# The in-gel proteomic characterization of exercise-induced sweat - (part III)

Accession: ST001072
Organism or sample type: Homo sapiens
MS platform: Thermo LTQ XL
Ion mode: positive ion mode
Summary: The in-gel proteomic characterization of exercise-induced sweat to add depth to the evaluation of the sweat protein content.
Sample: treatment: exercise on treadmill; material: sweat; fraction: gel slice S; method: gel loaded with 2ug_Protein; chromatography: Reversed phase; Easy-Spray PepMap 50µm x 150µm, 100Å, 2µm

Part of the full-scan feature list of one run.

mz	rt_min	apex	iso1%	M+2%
990.816	12.91	6.1e3	-	-
700.865	12.91	6.0e3	-	-
796.811	12.91	5.3e3	-	-
994.763	12.91	5.3e3	-	-
952.866	12.91	5.2e3	-	-
1113.720	12.91	4.8e3	-	-
747.828	12.91	4.5e3	-	-
668.827	12.91	4.3e3	-	-
746.832	12.91	4.3e3	-	-
446.915	12.91	4.2e3	-	-
988.782	13.03	1.3e4	-	-
392.907	13.03	1.2e4	-	-
706.839	13.03	1.1e4	-	-
707.855	13.03	9.0e3	-	-
800.826	13.03	8.9e3	-	-
950.793	13.03	8.2e3	-	-
775.805	13.03	7.8e3	-	-
736.798	13.03	7.3e3	-	-
472.910	13.03	7.2e3	-	-
906.752	13.03	6.6e3	-	-
1109.758	13.03	6.5e3	-	-
562.877	13.03	6.2e3	-	-
1134.716	13.03	6.2e3	-	-
573.866	13.03	6.0e3	-	-
1222.736	13.03	5.1e3	-	-
1158.707	13.03	4.7e3	-	-
431.915	13.15	1.4e4	-	-
484.850	13.15	1.4e4	-	-
1086.762	13.15	1.2e4	-	-
860.783	13.15	1.1e4	-	-
911.778	13.15	1.1e4	-	-
634.801	13.15	1.1e4	-	-
868.780	13.15	1.0e4	-	-
1082.772	13.15	9.9e3	-	-
1004.754	13.15	9.7e3	-	-
624.845	13.15	9.5e3	-	-
859.805	13.15	9.3e3	-	-
639.830	13.15	8.9e3	-	-
845.789	13.15	6.8e3	-	-
862.766	13.15	6.2e3	-	-
704.799	13.15	6.1e3	-	-
574.842	13.15	5.8e3	-	-
995.747	13.15	5.8e3	-	-
425.945	13.15	5.7e3	-	-
820.835	13.15	5.4e3	-	-
740.817	13.15	4.9e3	-	-
390.924	13.15	3.6e3	-	-
836.796	13.27	1.3e4	-	-
460.917	13.27	1.1e4	-	-
778.806	13.27	7.9e3	-	-
828.926	13.27	7.2e3	-	-
651.864	13.27	6.9e3	-	-
642.829	13.27	6.0e3	-	-
703.804	13.27	4.8e3	-	-
882.767	13.27	4.3e3	-	-
1041.739	13.27	4.3e3	-	-
490.889	13.27	3.5e3	-	-
854.811	13.40	1.3e4	-	-
781.821	13.40	1.2e4	-	-
1026.753	13.40	1.0e4	-	-
684.857	13.40	1.0e4	-	-
750.784	13.40	9.2e3	-	-
438.922	13.40	8.9e3	-	-
1121.796	13.40	8.6e3	-	-
700.821	13.40	8.1e3	-	-
1022.733	13.40	7.2e3	-	-
545.893	13.40	6.7e3	-	-
730.897	13.40	6.3e3	-	-
542.864	13.40	5.9e3	-	-
512.871	13.40	5.9e3	-	-
422.906	13.40	3.8e3	-	-
620.827	13.52	1.3e4	-	-
756.803	13.52	1.1e4	-	-
410.912	13.52	8.1e3	-	-
578.842	13.52	8.1e3	-	-
1120.743	13.52	7.3e3	-	-
969.854	13.52	7.0e3	-	-
662.854	13.52	6.3e3	-	-
544.854	13.52	5.8e3	-	-
354.893	13.52	5.6e3	-	-
595.907	13.52	5.1e3	-	-
616.834	13.52	4.7e3	-	-
352.897	13.65	1.4e4	-	-
801.779	13.65	1.3e4	-	-
900.733	13.65	1.1e4	-	-
883.801	13.65	1.1e4	-	-
379.915	13.65	9.8e3	-	-
723.800	13.65	9.3e3	-	-
917.796	13.65	8.9e3	-	-
1150.693	13.65	8.8e3	-	-
770.774	13.65	8.0e3	-	-
850.750	13.65	7.4e3	-	-
705.799	13.65	6.8e3	-	-
1244.682	13.65	6.8e3	-	-
627.820	13.65	6.7e3	-	-
937.752	13.65	6.5e3	-	-
833.882	13.65	6.3e3	-	-
783.776	13.65	6.1e3	-	-
661.876	13.65	6.0e3	-	-
490.866	13.65	5.9e3	-	-
696.927	13.65	5.7e3	-	-
849.795	13.65	5.5e3	-	-
732.806	13.65	4.6e3	-	-
761.755	13.65	4.1e3	-	-
593.846	13.65	3.7e3	-	-
859.771	13.77	1.1e4	-	-
515.889	13.77	1.1e4	-	-
689.827	13.77	1.0e4	-	-
421.001	13.77	9.3e3	-	-
886.759	13.77	8.8e3	-	-
599.840	13.77	8.0e3	-	-
360.913	13.77	7.8e3	-	-
614.808	13.77	7.6e3	-	-
469.863	13.77	5.6e3	-	-
1047.753	13.77	5.2e3	-	-
628.856	13.77	5.2e3	-	-
645.788	13.77	4.6e3	-	-
671.823	13.90	1.1e4	-	-
807.797	13.90	7.8e3	-	-
823.762	13.90	6.7e3	-	-
648.847	13.90	6.6e3	-	-
567.831	13.90	6.1e3	-	-
496.843	13.90	5.6e3	-	-
602.842	13.90	5.3e3	-	-
713.818	13.90	4.9e3	-	-
596.830	13.90	3.9e3	-	-
536.837	13.90	3.8e3	-	-
494.847	14.02	1.2e4	-	-
578.803	14.02	9.5e3	-	-
569.824	14.02	8.1e3	-	-
506.855	14.02	6.4e3	-	-
408.880	14.02	6.1e3	-	-
500.824	14.02	5.4e3	-	-
448.845	14.02	4.7e3	-	-
520.852	14.02	3.7e3	-	-
628.783	14.14	1.2e4	-	-
439.865	14.14	1.2e4	-	-
666.807	14.14	6.3e3	-	-
645.799	14.14	5.3e3	-	-
664.854	14.14	4.6e3	-	-
972.814	14.14	4.1e3	-	-
666.852	14.27	7.6e3	-	-
825.800	14.27	7.4e3	-	-
352.237	14.27	3.2e3	-	-
416.899	14.40	9.5e3	-	-
665.805	14.40	8.9e3	-	-
557.829	14.40	7.7e3	-	-
642.869	14.40	6.6e3	-	-
959.734	14.40	5.4e3	-	-
521.865	14.40	5.1e3	-	-
457.831	14.40	4.9e3	-	-
579.120	14.40	3.8e3	-	-
653.818	14.52	6.2e3	-	-
630.781	14.52	4.1e3	-	-
601.897	14.52	3.7e3	-	-
593.805	14.52	3.4e3	-	-
535.847	14.64	1.4e4	-	-
498.826	14.64	1.0e4	-	-
470.873	14.64	8.7e3	-	-
605.839	14.64	8.4e3	-	-
442.829	14.64	7.5e3	-	-
723.822	14.64	6.6e3	-	-
745.783	14.64	5.1e3	-	-
980.866	14.64	4.7e3	-	-
399.872	14.64	3.6e3	-	-
524.899	14.64	3.4e3	-	-
490.867	14.64	2.7e3	-	-
723.764	14.76	5.6e3	-	-
615.826	14.76	4.4e3	-	-
815.212	14.76	4.1e3	-	-
538.875	14.76	4.0e3	-	-
970.878	14.76	3.9e3	-	-
1004.748	14.89	1.2e4	-	-
517.842	14.89	6.3e3	-	-
358.065	14.89	3.6e3	-	-
448.910	14.89	3.6e3	-	-
546.857	14.89	3.0e3	-	-
593.155	14.89	2.9e3	-	-
374.903	14.89	2.8e3	-	-
523.356	15.02	9.9e3	-	-
974.779	15.02	5.2e3	-	-
390.925	15.02	4.2e3	-	-
771.333	15.02	3.8e3	-	-
739.775	15.02	2.9e3	-	-
619.804	15.02	2.9e3	-	-
440.908	15.02	2.5e3	-	-
501.374	15.12	5.2e3	-	-
647.801	15.12	4.2e3	-	-
545.337	15.12	3.9e3	-	-
688.396	15.20	1.2e4	-	-
710.379	15.20	1.1e4	36	-
547.840	15.20	3.9e3	-	-
556.919	15.20	3.2e3	-	-
362.852	15.30	8.2e3	-	-
838.798	15.42	4.3e3	-	-
969.855	15.42	2.8e3	-	-
431.856	15.42	2.7e3	-	-
751.442	15.55	1.2e4	-	-
461.847	15.55	4.0e3	-	-
446.917	15.55	3.6e3	-	-
